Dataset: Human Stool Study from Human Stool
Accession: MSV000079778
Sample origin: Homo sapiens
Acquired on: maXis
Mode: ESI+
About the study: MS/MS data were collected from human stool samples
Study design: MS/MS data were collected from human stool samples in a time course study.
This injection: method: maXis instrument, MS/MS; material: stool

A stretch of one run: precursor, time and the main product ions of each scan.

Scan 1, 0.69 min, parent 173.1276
picco 92.0492 int. 11
picco 93.0592 int. 13
picco 94.0663 int. 11
picco 107.0751 int. 25
picco 116.0503 int. 12
picco 122.9435 int. 14
picco 128.0469 int. 11
picco 130.0928 int. 13
picco 132.0883 int. 13
picco 133.0844 int. 13
picco 133.9388 int. 11
picco 144.0812 int. 100
picco 145.0823 int. 21
picco 146.0950 int. 12

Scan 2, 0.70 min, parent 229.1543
picco 94.0741 int. 14
picco 97.9674 int. 12
picco 140.0778 int. 11
picco 141.0447 int. 10
picco 145.9319 int. 14
picco 158.0711 int. 11
picco 169.9882 int. 10
picco 172.0795 int. 17
picco 173.0845 int. 10
picco 182.0601 int. 18
picco 187.0599 int. 11
picco 200.0718 int. 32
picco 215.0947 int. 100
picco 229.1522 int. 16

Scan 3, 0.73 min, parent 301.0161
picco 107.0619 int. 11
picco 108.0694 int. 26
picco 159.0776 int. 5
picco 169.0630 int. 6
picco 170.0720 int. 6
picco 185.0824 int. 49
picco 186.0904 int. 100
picco 187.0934 int. 14
picco 204.0331 int. 21
picco 206.0294 int. 5
picco 219.0427 int. 9
picco 221.0595 int. 59
picco 222.0616 int. 8
picco 223.0554 int. 17

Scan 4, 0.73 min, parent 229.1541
picco 145.9294 int. 16
picco 156.0010 int. 27
picco 156.9981 int. 16
picco 158.0734 int. 15
picco 172.0741 int. 15
picco 185.0820 int. 41
picco 186.0892 int. 15
picco 200.0671 int. 33
picco 214.0879 int. 26
picco 215.0933 int. 100
picco 219.0395 int. 15
picco 221.0582 int. 15
picco 222.0582 int. 16
picco 229.1580 int. 19

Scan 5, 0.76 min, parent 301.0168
picco 107.0618 int. 12
picco 108.0694 int. 28
picco 159.0792 int. 5
picco 169.0638 int. 9
picco 170.0709 int. 6
picco 185.0832 int. 51
picco 186.0905 int. 100
picco 187.0941 int. 11
picco 204.0319 int. 18
picco 206.0291 int. 6
picco 219.0436 int. 8
picco 221.0593 int. 55
picco 222.0611 int. 8
picco 223.0565 int. 19

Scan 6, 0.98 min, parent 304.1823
picco 108.0690 int. 23
picco 114.0899 int. 12
picco 145.0965 int. 11
picco 159.1134 int. 20
picco 170.0683 int. 12
picco 185.0809 int. 44
picco 185.1042 int. 11
picco 186.0894 int. 100
picco 187.0954 int. 27
picco 206.0297 int. 24
picco 221.0535 int. 15
picco 222.0605 int. 32
picco 223.0558 int. 47
picco 224.0525 int. 13

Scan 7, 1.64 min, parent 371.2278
picco 63.9891 int. 9
picco 149.1297 int. 18
picco 157.1329 int. 14
picco 161.0995 int. 10
picco 176.0226 int. 12
picco 185.1392 int. 10
picco 187.1079 int. 100
picco 208.0265 int. 9
picco 227.0161 int. 10
picco 244.0230 int. 10
picco 244.8714 int. 10
picco 271.1464 int. 9
picco 277.3215 int. 11
picco 324.8654 int. 10

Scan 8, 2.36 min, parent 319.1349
picco 114.0923 int. 22
picco 128.1036 int. 11
picco 136.0743 int. 11
picco 141.1033 int. 9
picco 155.1188 int. 7
picco 159.1122 int. 100
picco 160.1154 int. 20
picco 173.1256 int. 15
picco 202.0750 int. 7
picco 238.8744 int. 7
picco 257.0794 int. 7
picco 261.1318 int. 38
picco 263.1441 int. 6
picco 319.1335 int. 97

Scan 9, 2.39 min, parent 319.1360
picco 114.0909 int. 7
picco 131.1154 int. 5
picco 159.1139 int. 28
picco 160.1132 int. 11
picco 165.0517 int. 6
picco 165.1768 int. 5
picco 172.0447 int. 5
picco 173.1302 int. 6
picco 214.1400 int. 6
picco 248.1263 int. 5
picco 261.1283 int. 47
picco 262.1360 int. 8
picco 317.1530 int. 6
picco 319.1357 int. 100

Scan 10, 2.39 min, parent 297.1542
picco 92.0615 int. 7
picco 103.0398 int. 6
picco 110.0755 int. 6
picco 113.1012 int. 5
picco 119.0516 int. 16
picco 133.0847 int. 7
picco 136.0765 int. 100
picco 137.0802 int. 24
picco 143.0135 int. 6
picco 153.0092 int. 6
picco 177.0209 int. 5
picco 194.9531 int. 5
picco 201.1125 int. 5
picco 255.1038 int. 5

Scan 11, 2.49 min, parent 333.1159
picco 101.0747 int. 5
picco 126.0890 int. 3
picco 129.0670 int. 3
picco 142.1235 int. 3
picco 159.0762 int. 3
picco 173.1285 int. 31
picco 174.1298 int. 5
picco 187.1437 int. 20
picco 233.0675 int. 3
picco 275.1091 int. 54
picco 276.1155 int. 6
picco 287.1062 int. 4
picco 315.1004 int. 3
picco 333.1157 int. 100

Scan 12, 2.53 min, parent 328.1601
picco 99.0429 int. 13
picco 103.0408 int. 100
picco 111.0244 int. 12
picco 133.0843 int. 12
picco 135.0965 int. 11
picco 139.1080 int. 12
picco 147.0681 int. 18
picco 163.0995 int. 24
picco 195.1526 int. 12
picco 207.1230 int. 15
picco 208.1131 int. 32
picco 226.0905 int. 11
picco 228.0625 int. 11
picco 326.1786 int. 12

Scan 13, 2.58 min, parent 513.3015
picco 173.1289 int. 20
picco 185.1637 int. 42
picco 187.1075 int. 100
picco 188.1104 int. 12
picco 195.0784 int. 17
picco 197.0919 int. 14
picco 213.1584 int. 27
picco 225.0856 int. 24
picco 226.0853 int. 16
picco 267.0969 int. 30
picco 284.1266 int. 22
picco 301.1517 int. 17
picco 302.1536 int. 11
picco 327.2016 int. 19

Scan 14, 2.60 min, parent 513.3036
picco 185.1652 int. 49
picco 186.1660 int. 11
picco 187.1074 int. 100
picco 197.0939 int. 22
picco 213.1596 int. 37
picco 214.1178 int. 12
picco 225.0869 int. 24
picco 266.1195 int. 10
picco 267.0982 int. 46
picco 268.1005 int. 12
picco 283.1356 int. 11
picco 284.1231 int. 20
picco 301.1513 int. 18
picco 327.2050 int. 12

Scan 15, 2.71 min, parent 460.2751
picco 129.1035 int. 24
picco 147.0791 int. 19
picco 157.1358 int. 21
picco 159.1128 int. 100
picco 175.1139 int. 19
picco 185.0464 int. 19
picco 187.1073 int. 67
picco 199.1299 int. 18
picco 199.1774 int. 19
picco 281.0599 int. 17
picco 300.1930 int. 46
picco 399.2462 int. 22
picco 417.2403 int. 17
picco 458.2029 int. 22

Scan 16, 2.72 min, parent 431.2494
picco 131.0903 int. 18
picco 133.0679 int. 23
picco 143.1193 int. 28
picco 159.0694 int. 18
picco 174.0907 int. 100
picco 181.1090 int. 16
picco 185.1663 int. 23
picco 201.1242 int. 28
picco 204.1058 int. 18
picco 215.1351 int. 17
picco 216.1371 int. 18
picco 228.1345 int. 19
picco 317.1843 int. 19
picco 335.1610 int. 18

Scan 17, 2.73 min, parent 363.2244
picco 120.0808 int. 11
picco 123.0470 int. 6
picco 136.0610 int. 5
picco 136.0781 int. 6
picco 155.0889 int. 6
picco 182.9810 int. 5
picco 185.1344 int. 5
picco 203.0989 int. 7
picco 213.0912 int. 5
picco 223.1303 int. 5
picco 235.1042 int. 7
picco 271.1790 int. 5
picco 300.1255 int. 5
picco 363.2261 int. 100

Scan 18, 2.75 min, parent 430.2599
picco 110.0721 int. 11
picco 129.1006 int. 10
picco 143.1174 int. 100
picco 144.1185 int. 11
picco 145.0651 int. 12
picco 171.1121 int. 60
picco 171.1447 int. 12
picco 174.0907 int. 40
picco 185.1577 int. 12
picco 213.1628 int. 15
picco 215.1389 int. 36
picco 228.1312 int. 21
picco 364.2326 int. 14
picco 369.2076 int. 12

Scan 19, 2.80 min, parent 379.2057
picco 114.0933 int. 25
picco 119.0509 int. 23
picco 120.0796 int. 37
picco 128.1072 int. 29
picco 136.0762 int. 100
picco 182.1108 int. 32
picco 200.1230 int. 26
picco 281.1494 int. 24
picco 313.1998 int. 31
picco 323.1888 int. 26
picco 331.1362 int. 22
picco 335.1646 int. 30
picco 337.1732 int. 22
picco 355.2052 int. 39

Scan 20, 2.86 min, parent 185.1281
picco 97.9697 int. 43
picco 98.9758 int. 22
picco 100.9923 int. 34
picco 117.0458 int. 13
picco 118.9429 int. 12
picco 124.9902 int. 13
picco 139.0498 int. 31
picco 141.9617 int. 11
picco 142.9979 int. 16
picco 145.0164 int. 100
picco 157.0195 int. 13
picco 161.0637 int. 25
picco 163.0284 int. 74
picco 181.0388 int. 22

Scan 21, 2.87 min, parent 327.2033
picco 120.0825 int. 13
picco 129.1083 int. 8
picco 133.0860 int. 100
picco 134.0887 int. 11
picco 145.0174 int. 7
picco 151.0968 int. 11
picco 177.1112 int. 30
picco 178.1151 int. 11
picco 185.1747 int. 8
picco 201.1888 int. 7
picco 214.0888 int. 10
picco 225.1110 int. 8
picco 239.1422 int. 11
picco 283.1736 int. 20

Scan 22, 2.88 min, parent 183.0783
picco 97.9703 int. 35
picco 98.9763 int. 17
picco 100.9922 int. 65
picco 119.0013 int. 19
picco 126.0467 int. 20
picco 139.0524 int. 61
picco 141.9614 int. 13
picco 145.0181 int. 100
picco 146.0189 int. 16
picco 159.0688 int. 13
picco 161.0170 int. 15
picco 161.0645 int. 58
picco 163.0278 int. 96
picco 183.0786 int. 17

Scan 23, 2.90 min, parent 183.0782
picco 97.9691 int. 70
picco 98.9779 int. 28
picco 100.9912 int. 37
picco 113.0389 int. 25
picco 124.9931 int. 25
picco 135.0435 int. 16
picco 139.0537 int. 59
picco 141.9603 int. 18
picco 143.0015 int. 21
picco 145.0173 int. 100
picco 161.0165 int. 18
picco 161.0641 int. 30
picco 163.0282 int. 58
picco 181.0387 int. 18

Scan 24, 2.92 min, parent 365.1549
picco 120.0874 int. 2
picco 234.0972 int. 2
picco 261.1222 int. 3
picco 305.1576 int. 41
picco 306.1617 int. 5
picco 321.2198 int. 2
picco 363.1636 int. 100
picco 363.2249 int. 11

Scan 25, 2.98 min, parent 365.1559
picco 136.0758 int. 5
picco 165.0529 int. 3
picco 173.1254 int. 3
picco 224.1005 int. 3
picco 257.1466 int. 3
picco 283.0949 int. 3
picco 305.1561 int. 47
picco 306.1646 int. 10
picco 307.1636 int. 3
picco 357.2231 int. 3
picco 363.1620 int. 100
picco 363.2248 int. 34
picco 363.2870 int. 3
picco 365.1583 int. 7

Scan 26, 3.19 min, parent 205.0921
picco 100.9921 int. 42
picco 104.0321 int. 8
picco 113.0372 int. 11
picco 124.9920 int. 14
picco 126.0453 int. 12
picco 139.0520 int. 67
picco 145.0186 int. 100
picco 148.0602 int. 9
picco 161.0657 int. 62
picco 163.0291 int. 49
picco 181.0393 int. 11
picco 183.0797 int. 28
picco 189.0444 int. 57
picco 190.0476 int. 9

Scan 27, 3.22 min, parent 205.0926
picco 98.9763 int. 10
picco 100.9928 int. 53
picco 117.0402 int. 9
picco 126.0480 int. 18
picco 139.0533 int. 44
picco 143.0024 int. 10
picco 145.0180 int. 100
picco 161.0650 int. 58
picco 163.0289 int. 54
picco 164.0312 int. 8
picco 177.0427 int. 8
picco 183.0802 int. 25
picco 189.0444 int. 54
picco 205.0910 int. 12

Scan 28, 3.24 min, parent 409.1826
picco 136.0771 int. 9
picco 143.0812 int. 5
picco 183.0793 int. 5
picco 201.1281 int. 4
picco 233.0718 int. 5
picco 257.1705 int. 5
picco 261.1279 int. 4
picco 267.1139 int. 6
picco 327.1217 int. 5
picco 349.1856 int. 22
picco 350.1875 int. 12
picco 357.1765 int. 5
picco 407.1911 int. 88
picco 409.1863 int. 100

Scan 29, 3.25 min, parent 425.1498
picco 205.0150 int. 57
picco 205.0938 int. 29
picco 215.1399 int. 28
picco 229.1557 int. 28
picco 233.0712 int. 31
picco 248.0404 int. 31
picco 249.0415 int. 61
picco 263.0585 int. 40
picco 277.1014 int. 22
picco 293.0695 int. 37
picco 337.0930 int. 47
picco 381.1229 int. 77
picco 423.1589 int. 61
picco 425.1484 int. 100

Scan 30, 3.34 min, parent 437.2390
picco 120.0830 int. 3
picco 136.0752 int. 3
picco 159.0335 int. 4
picco 163.0275 int. 4
picco 177.0449 int. 3
picco 203.0637 int. 6
picco 207.0533 int. 4
picco 213.0854 int. 3
picco 233.0708 int. 6
picco 247.0880 int. 3
picco 251.0826 int. 3
picco 321.1584 int. 4
picco 379.1267 int. 13
picco 437.2389 int. 100

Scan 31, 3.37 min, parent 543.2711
picco 110.0733 int. 29
picco 182.0823 int. 8
picco 195.0892 int. 14
picco 237.1361 int. 7
picco 279.1369 int. 100
picco 280.1388 int. 19
picco 324.1306 int. 7
picco 336.2049 int. 25
picco 439.1600 int. 20
picco 440.1624 int. 5
picco 510.1962 int. 11
picco 511.1996 int. 6
picco 522.2713 int. 8
picco 541.2867 int. 10

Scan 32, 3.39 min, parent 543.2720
picco 110.0732 int. 38
picco 195.0893 int. 19
picco 279.1360 int. 100
picco 280.1400 int. 14
picco 322.1517 int. 9
picco 324.1305 int. 6
picco 336.2056 int. 21
picco 337.2065 int. 7
picco 393.2263 int. 10
picco 439.1612 int. 17
picco 510.2002 int. 12
picco 511.2032 int. 7
picco 522.2693 int. 6
picco 541.2870 int. 55

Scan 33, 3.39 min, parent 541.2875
picco 110.0732 int. 36
picco 182.0842 int. 8
picco 195.0890 int. 19
picco 237.1336 int. 7
picco 279.1361 int. 100
picco 280.1380 int. 14
picco 318.1957 int. 7
picco 324.1328 int. 6
picco 336.2047 int. 19
picco 337.2064 int. 8
picco 439.1597 int. 25
picco 482.2030 int. 8
picco 510.1993 int. 12
picco 541.2877 int. 94

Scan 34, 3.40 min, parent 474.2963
picco 119.0856 int. 3
picco 123.0441 int. 2
picco 129.0671 int. 2
picco 129.0987 int. 3
picco 134.0582 int. 3
picco 157.1443 int. 2
picco 159.0954 int. 2
picco 174.0982 int. 3
picco 199.1935 int. 2
picco 237.7808 int. 2
picco 253.0466 int. 2
picco 260.1375 int. 3
picco 265.1196 int. 2
picco 474.2972 int. 100

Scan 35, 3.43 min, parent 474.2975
picco 133.0876 int. 100
picco 169.0002 int. 20
picco 177.1147 int. 72
picco 178.1174 int. 24
picco 187.0097 int. 16
picco 213.0238 int. 22
picco 256.0579 int. 16
picco 257.0550 int. 52
picco 283.0686 int. 15
picco 301.0811 int. 17
picco 345.1031 int. 14
picco 415.2492 int. 26
picco 437.2319 int. 19
picco 453.2108 int. 17

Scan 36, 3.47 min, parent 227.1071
picco 100.9938 int. 51
picco 126.0457 int. 23
picco 139.0537 int. 44
picco 145.0195 int. 100
picco 154.0682 int. 19
picco 161.0672 int. 56
picco 163.0298 int. 66
picco 181.0410 int. 16
picco 181.0786 int. 40
picco 183.0797 int. 25
picco 189.0456 int. 66
picco 199.0887 int. 19
picco 205.0933 int. 24
picco 207.0568 int. 55

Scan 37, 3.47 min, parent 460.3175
picco 133.0886 int. 100
picco 136.0794 int. 11
picco 161.1314 int. 10
picco 175.0577 int. 17
picco 175.1033 int. 10
picco 177.1139 int. 47
picco 193.0681 int. 43
picco 195.0643 int. 34
picco 219.0874 int. 10
picco 221.1390 int. 14
picco 227.1069 int. 11
picco 415.2631 int. 28
picco 439.2189 int. 19
picco 460.3181 int. 11

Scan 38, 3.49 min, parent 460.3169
picco 133.0880 int. 100
picco 134.0903 int. 40
picco 136.0764 int. 25
picco 173.1334 int. 24
picco 177.1126 int. 82
picco 193.0655 int. 21
picco 195.0639 int. 19
picco 199.1474 int. 19
picco 227.1041 int. 18
picco 244.1779 int. 21
picco 245.1884 int. 19
picco 371.2386 int. 25
picco 415.2589 int. 54
picco 416.2691 int. 24

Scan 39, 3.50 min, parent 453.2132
picco 246.1885 int. 2
picco 393.2138 int. 28
picco 394.2166 int. 6
picco 451.2209 int. 100
picco 453.2175 int. 22

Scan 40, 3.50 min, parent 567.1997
picco 189.0453 int. 8
picco 207.0567 int. 12
picco 233.0731 int. 33
picco 251.0811 int. 17
picco 259.0906 int. 7
picco 277.0989 int. 29
picco 303.1127 int. 8
picco 321.1270 int. 5
picco 365.1556 int. 10
picco 366.1635 int. 6
picco 409.1758 int. 17
picco 453.2050 int. 100
picco 454.2091 int. 28
picco 469.1769 int. 7

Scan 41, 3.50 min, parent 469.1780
picco 189.0452 int. 16
picco 205.0200 int. 10
picco 207.0541 int. 13
picco 229.1575 int. 10
picco 233.0708 int. 17
picco 249.0430 int. 20
picco 251.0813 int. 18
picco 277.1008 int. 16
picco 337.1013 int. 18
picco 365.1515 int. 10
picco 381.1183 int. 15
picco 425.1566 int. 25
picco 467.1874 int. 100
picco 469.1777 int. 40

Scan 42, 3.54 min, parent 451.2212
picco 136.0762 int. 1
picco 152.1090 int. 2
picco 161.1333 int. 3
picco 175.0837 int. 1
picco 178.1239 int. 1
picco 190.1240 int. 3
picco 246.1884 int. 4
picco 247.1948 int. 1
picco 275.1739 int. 1
picco 319.1444 int. 1
picco 393.2137 int. 29
picco 394.2179 int. 6
picco 395.2215 int. 1
picco 451.2213 int. 100

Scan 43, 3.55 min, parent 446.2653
picco 103.0410 int. 100
picco 129.1051 int. 11
picco 131.0732 int. 20
picco 133.0880 int. 41
picco 134.0898 int. 10
picco 147.0710 int. 12
picco 155.0851 int. 10
picco 159.0940 int. 14
picco 175.0982 int. 14
picco 177.1143 int. 25
picco 187.1077 int. 28
picco 191.0964 int. 10
picco 248.1607 int. 10
picco 263.1406 int. 13

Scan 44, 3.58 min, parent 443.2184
picco 103.0414 int. 100
picco 104.0452 int. 10
picco 120.0819 int. 12
picco 133.0875 int. 36
picco 136.0780 int. 31
picco 147.0662 int. 35
picco 147.1064 int. 10
picco 148.0654 int. 13
picco 163.0939 int. 13
picco 166.0854 int. 10
picco 187.1064 int. 10
picco 191.0934 int. 12
picco 229.1564 int. 14
picco 235.1233 int. 11

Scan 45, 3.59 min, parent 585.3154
picco 101.0721 int. 4
picco 171.1157 int. 6
picco 185.1327 int. 6
picco 185.1652 int. 10
picco 216.1049 int. 4
picco 270.1753 int. 5
picco 277.1265 int. 5
picco 301.1273 int. 5
picco 352.1393 int. 5
picco 370.1528 int. 4
picco 384.7187 int. 4
picco 428.0977 int. 5
picco 438.6745 int. 6
picco 585.3170 int. 100

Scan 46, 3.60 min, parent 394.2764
picco 93.0719 int. 6
picco 98.0626 int. 29
picco 121.1040 int. 81
picco 122.1063 int. 7
picco 124.0781 int. 43
picco 136.0784 int. 7
picco 150.0938 int. 94
picco 151.0970 int. 10
picco 206.1570 int. 100
picco 207.1590 int. 15
picco 209.1308 int. 18
picco 235.1469 int. 19
picco 291.2114 int. 12
picco 376.2645 int. 13

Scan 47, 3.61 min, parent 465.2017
picco 120.0845 int. 3
picco 129.1064 int. 3
picco 136.0773 int. 5
picco 137.0751 int. 3
picco 229.1484 int. 3
picco 349.1846 int. 8
picco 349.2247 int. 3
picco 350.1891 int. 3
picco 407.1273 int. 3
picco 407.1945 int. 63
picco 408.1959 int. 9
picco 408.2640 int. 3
picco 409.1963 int. 3
picco 465.2014 int. 100

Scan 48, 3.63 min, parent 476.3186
picco 133.0894 int. 56
picco 134.0923 int. 4
picco 161.0675 int. 3
picco 175.0996 int. 2
picco 177.1161 int. 32
picco 178.1200 int. 3
picco 205.0946 int. 4
picco 221.1442 int. 6
picco 227.1085 int. 11
picco 249.1223 int. 100
picco 250.1257 int. 3
picco 283.1818 int. 2
picco 415.2636 int. 3
picco 459.2893 int. 10

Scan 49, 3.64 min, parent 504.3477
picco 133.0891 int. 100
picco 150.0926 int. 12
picco 175.0593 int. 23
picco 175.0969 int. 11
picco 177.1151 int. 54
picco 178.1193 int. 18
picco 193.0669 int. 25
picco 195.0642 int. 38
picco 221.1436 int. 36
picco 265.1698 int. 14
picco 459.2866 int. 43
picco 483.2469 int. 30
picco 484.2470 int. 17
picco 504.3462 int. 46

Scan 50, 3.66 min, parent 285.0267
picco 92.0527 int. 16
picco 108.0478 int. 100
picco 109.0503 int. 8
picco 130.0202 int. 13
picco 132.0166 int. 5
picco 156.0151 int. 87
picco 157.0175 int. 4
picco 158.0120 int. 4
picco 184.0767 int. 2

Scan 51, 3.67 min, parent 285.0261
picco 92.0526 int. 16
picco 108.0478 int. 100
picco 109.0506 int. 6
picco 130.0196 int. 18
picco 132.0168 int. 4
picco 156.0147 int. 83
picco 157.0171 int. 6
picco 158.0116 int. 3

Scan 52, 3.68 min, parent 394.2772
picco 93.0730 int. 8
picco 98.0628 int. 35
picco 121.1042 int. 84
picco 122.1062 int. 7
picco 124.0789 int. 52
picco 150.0945 int. 100
picco 151.0984 int. 7
picco 206.1575 int. 99
picco 207.1607 int. 10
picco 209.1319 int. 21
picco 235.1475 int. 20
picco 249.1200 int. 12
picco 291.2116 int. 12
picco 376.2650 int. 17

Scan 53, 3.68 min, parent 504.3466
picco 133.0875 int. 100
picco 156.0177 int. 14
picco 175.0554 int. 17
picco 177.1143 int. 74
picco 193.0685 int. 28
picco 195.0663 int. 16
picco 215.1440 int. 19
picco 221.1460 int. 22
picco 265.1700 int. 17
picco 283.1754 int. 16
picco 459.2896 int. 48
picco 460.2870 int. 19
picco 461.2906 int. 15
picco 504.3477 int. 23

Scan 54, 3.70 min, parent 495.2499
picco 437.2437 int. 21
picco 438.2455 int. 5
picco 439.2496 int. 1
picco 495.2509 int. 100

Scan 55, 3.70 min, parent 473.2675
picco 103.0419 int. 49
picco 131.0719 int. 10
picco 133.0885 int. 100
picco 134.0920 int. 4
picco 147.0673 int. 7
picco 175.0998 int. 10
picco 177.1151 int. 63
picco 178.1184 int. 3
picco 221.1420 int. 11
picco 239.1530 int. 4
picco 265.1672 int. 5
picco 371.2313 int. 5
picco 415.2574 int. 3
picco 459.2878 int. 18

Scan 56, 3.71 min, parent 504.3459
picco 112.0795 int. 37
picco 133.0879 int. 100
picco 147.1231 int. 56
picco 150.0977 int. 34
picco 175.1003 int. 23
picco 176.1108 int. 69
picco 177.1149 int. 40
picco 178.1172 int. 21
picco 221.1383 int. 22
picco 229.1270 int. 21
picco 232.1785 int. 26
picco 249.1195 int. 21
picco 359.1223 int. 20
picco 504.3522 int. 29

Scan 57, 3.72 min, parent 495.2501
picco 201.1263 int. 1
picco 393.2122 int. 1
picco 437.2430 int. 21
picco 438.2466 int. 5
picco 439.2471 int. 1
picco 495.2502 int. 100

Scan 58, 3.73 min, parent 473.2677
picco 103.0423 int. 16
picco 131.0738 int. 6
picco 133.0887 int. 100
picco 156.0153 int. 5
picco 175.0983 int. 8
picco 177.1157 int. 60
picco 221.1421 int. 11
picco 265.1690 int. 4
picco 283.1765 int. 5
picco 309.1989 int. 4
picco 327.2083 int. 5
picco 371.2330 int. 4
picco 415.2574 int. 11
picco 459.2882 int. 21

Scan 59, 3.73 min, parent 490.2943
picco 103.0419 int. 100
picco 129.1060 int. 11
picco 131.0749 int. 18
picco 133.0893 int. 71
picco 147.0693 int. 16
picco 175.1024 int. 11
picco 177.1150 int. 28
picco 183.1519 int. 9
picco 191.0934 int. 9
picco 201.1195 int. 8
picco 207.1247 int. 14
picco 221.1418 int. 11
picco 235.1199 int. 18
picco 473.2665 int. 11

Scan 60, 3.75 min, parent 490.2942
picco 103.0425 int. 100
picco 131.0750 int. 20
picco 133.0872 int. 59
picco 147.0663 int. 20
picco 156.0138 int. 11
picco 159.0907 int. 15
picco 163.1012 int. 28
picco 175.0984 int. 13
picco 177.1143 int. 37
picco 183.1491 int. 14
picco 207.1275 int. 12
picco 215.1392 int. 16
picco 219.1255 int. 11
picco 279.1482 int. 16
